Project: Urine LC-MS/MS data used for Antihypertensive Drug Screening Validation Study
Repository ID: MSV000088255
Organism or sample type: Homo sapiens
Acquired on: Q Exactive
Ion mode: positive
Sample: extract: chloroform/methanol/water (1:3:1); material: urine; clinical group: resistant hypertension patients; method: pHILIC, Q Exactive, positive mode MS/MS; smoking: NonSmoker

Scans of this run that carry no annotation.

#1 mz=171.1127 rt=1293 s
mz,intensity
125.1077,100
171.1134,86
72.0445,23
111.0920,12
57.0574,11
108.0805,10
84.0810,4
55.0543,4
89.0707,3
72.0805,2
83.0851,2

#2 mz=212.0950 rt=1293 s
mz,intensity
212.0959,100
58.0653,16
72.0806,11
123.0109,11
90.0915,7
168.0684,5
88.0758,3
59.0494,2
53.0023,2
141.0210,1
86.0960,1
70.0649,1

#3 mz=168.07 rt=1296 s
mz,intensity
168.0676,100
89.0596,13
95.0601,11
123.0108,9
58.0651,7
78.9433,7

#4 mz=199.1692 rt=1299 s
mz,intensity
69.0700,100
111.1164,72
55.0544,14
53.0024,8
83.0851,2

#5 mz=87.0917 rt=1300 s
mz,intensity
70.0650,100
53.0390,14
87.0919,14
58.0656,6

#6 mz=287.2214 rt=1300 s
mz,intensity
69.0700,100
111.1164,93
55.0543,15
53.0023,10
199.1687,4
273.8421,3
71.0492,3
202.9898,3
56.0522,2
97.9184,2
72.8935,2

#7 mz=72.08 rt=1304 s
mz,intensity
72.0810,100
55.0547,20
57.0574,10
56.0497,1
53.0389,1

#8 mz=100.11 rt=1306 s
mz,intensity
100.1123,100
55.0546,33
72.0809,29
69.8972,3
82.1181,3

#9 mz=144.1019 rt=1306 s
mz,intensity
72.0810,100
144.1026,76
81.0696,15
98.0970,12
100.1125,10
109.0645,8
70.0649,8

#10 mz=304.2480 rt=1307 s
mz,intensity
111.1164,100
69.0700,75
199.1685,12
55.0547,11
53.0024,5
83.0858,3

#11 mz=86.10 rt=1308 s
mz,intensity
86.0967,100
69.0698,26
73.8809,2
58.0655,2
53.9668,2

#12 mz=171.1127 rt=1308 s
mz,intensity
125.1076,100
171.1133,74
72.0444,15
111.0917,12
84.0810,10
108.0805,9
57.0578,9
89.0707,8
55.0547,4
154.0867,3
72.0804,2
83.0851,2

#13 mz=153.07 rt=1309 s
mz,intensity
153.0662,100
92.0497,14
110.0597,10
108.0442,9
126.0554,8
109.1034,6
54.9935,5

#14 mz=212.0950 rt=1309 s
mz,intensity
212.0959,100
58.0652,17
123.0109,13
72.0806,11
90.0914,7
168.0700,3
59.0495,3
88.0754,3
53.0023,2
166.0528,1
70.0655,1

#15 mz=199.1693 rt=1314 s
mz,intensity
69.0700,100
111.1164,66
55.0544,15
53.0024,10

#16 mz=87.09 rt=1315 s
mz,intensity
70.0649,100
87.0918,18
53.0390,12
58.0655,9

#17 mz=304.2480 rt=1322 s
mz,intensity
111.1164,100
69.0700,72
55.0544,12
199.1685,11
53.0028,6
83.0851,3

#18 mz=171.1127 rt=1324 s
mz,intensity
125.1077,100
171.1134,86
72.0447,14
111.0919,12
108.0804,12
57.0574,9
89.0707,8
55.0543,8
84.0802,8
154.0849,3
58.0655,3
83.0851,2
72.0810,2
126.0916,2

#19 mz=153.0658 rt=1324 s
mz,intensity
153.0664,100
126.0554,15
110.0608,14
92.0497,12
105.0151,6
71.8766,5
61.8907,5

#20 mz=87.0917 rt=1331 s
mz,intensity
70.0650,100
87.0919,16
53.0390,13
58.0656,8

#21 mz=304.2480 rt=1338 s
mz,intensity
111.1164,100
69.0701,75
55.0544,12
199.1687,12
53.0025,5
83.0851,3

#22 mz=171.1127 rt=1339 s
mz,intensity
125.1077,100
171.1135,75
111.0920,14
72.0445,13
108.0809,12
57.0574,10
84.0810,8
55.0543,3
126.0916,3
89.0707,3
114.0911,3

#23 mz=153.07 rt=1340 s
mz,intensity
153.0667,100
126.0554,25
92.0488,12
110.0597,11
80.9783,6

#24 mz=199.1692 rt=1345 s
mz,intensity
69.0700,100
111.1163,69
55.0547,16
53.0027,7
83.0858,4

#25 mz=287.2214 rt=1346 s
mz,intensity
111.1164,100
69.0700,91
55.0544,15
53.0023,5
261.0169,2
71.0492,2
204.2603,2
182.0503,2
199.1686,2
196.8877,2
189.1276,2

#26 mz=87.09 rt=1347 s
mz,intensity
70.0650,100
87.0919,15
53.0390,12
58.0656,7

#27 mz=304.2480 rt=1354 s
mz,intensity
111.1165,100
69.0701,78
199.1686,13
55.0544,13
53.0024,5
83.0858,3
71.0492,3

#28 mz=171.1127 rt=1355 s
mz,intensity
125.1078,100
171.1135,80
72.0441,16
111.0922,11
57.0575,10
84.0805,10
108.0805,9
89.0707,7
55.0543,6
154.0867,3

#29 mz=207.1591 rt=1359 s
mz,intensity
89.0596,100
57.0700,39
101.0964,11
133.0859,9
107.0709,8
145.1223,8
151.0959,7
55.0543,6
123.1312,6
120.0216,5

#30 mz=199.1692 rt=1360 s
mz,intensity
69.0701,100
111.1165,73
55.0544,17
53.0025,10
57.0701,3
171.0881,2

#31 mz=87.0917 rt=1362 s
mz,intensity
70.0649,100
87.0918,17
53.0390,11
58.0655,6

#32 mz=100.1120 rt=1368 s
mz,intensity
100.1115,100
55.0544,41
72.0806,35
83.0851,6
72.0839,4
58.0290,4

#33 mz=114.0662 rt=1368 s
mz,intensity
114.0657,100
86.0711,11
104.0822,3
86.0596,2
72.0445,2

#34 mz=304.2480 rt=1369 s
mz,intensity
111.1164,100
69.0700,78
199.1683,13
55.0544,12
53.0024,5
83.0858,2
71.0492,2

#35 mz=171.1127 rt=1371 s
mz,intensity
125.1078,100
171.1134,91
72.0446,15
108.0805,13
57.0575,12
89.0709,10
84.0812,9
111.0919,6
55.0543,3
154.0867,3
58.0651,2

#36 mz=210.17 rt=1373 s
mz,intensity
59.0494,100
128.9543,29
117.0906,21
193.1426,11

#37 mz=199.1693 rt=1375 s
mz,intensity
69.0700,100
111.1164,63
55.0544,17
53.0024,10
171.0881,3
83.0851,2

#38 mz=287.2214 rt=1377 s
mz,intensity
111.1164,100
69.0701,96
55.0543,11
53.0027,9

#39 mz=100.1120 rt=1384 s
mz,intensity
100.1124,100
55.0544,43
72.0805,38
83.0851,14
56.0497,6
82.0652,4
61.0936,3

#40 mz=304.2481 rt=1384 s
mz,intensity
111.1164,100
69.0700,74
55.0544,13
199.1687,12
53.0028,6
83.0860,3

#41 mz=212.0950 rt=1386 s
mz,intensity
212.0958,100
58.0652,14
123.0109,12
72.0806,10
90.0914,8
168.0678,4
88.0754,3
59.0495,3
53.0023,2
141.0210,1
70.0649,1

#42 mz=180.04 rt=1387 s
mz,intensity
56.9652,100
116.0023,13
97.9911,10
107.0709,3

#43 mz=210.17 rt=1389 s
mz,intensity
59.0495,100
128.9531,32
117.0905,28
139.1216,6
193.1451,5
122.0958,3
159.1499,3
159.1328,3

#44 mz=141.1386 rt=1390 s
mz,intensity
70.0649,100
97.0757,72
72.0810,64
98.0962,59
141.1385,56
96.0809,36
124.1116,32
100.0242,18
95.0600,14
118.0348,12
107.9888,9
96.0684,8
56.0494,8
66.9670,8
55.0543,7

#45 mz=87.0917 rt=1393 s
mz,intensity
70.0650,100
87.0919,18
53.0390,11
58.0655,6

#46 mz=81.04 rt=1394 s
mz,intensity
54.0343,100
53.9977,28
78.1012,5

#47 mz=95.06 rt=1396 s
mz,intensity
53.9978,100
54.0343,53
95.0601,50
68.0496,4

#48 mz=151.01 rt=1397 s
mz,intensity
127.9956,100
64.9275,44
151.0113,15
89.0595,9
123.9635,6
81.0447,4
89.9195,4
78.0174,3

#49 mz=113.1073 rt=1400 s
mz,intensity
70.0650,100
96.0808,68
113.1067,39
95.0601,17
58.0656,13
72.0810,11
56.0498,7
81.0572,6
53.0389,6
79.0545,4
94.0649,2
80.0498,2
55.0547,2

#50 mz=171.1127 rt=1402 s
mz,intensity
125.1078,100
171.1135,89
72.0445,22
108.0805,15
89.0707,12
57.0574,11
84.0803,10
55.0543,8
83.0851,3
154.0849,3
111.0920,3
126.0917,2
130.1586,2

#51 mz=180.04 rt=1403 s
mz,intensity
56.9652,100
116.0023,14
97.9911,6
105.0335,4
74.9747,2
89.0596,2
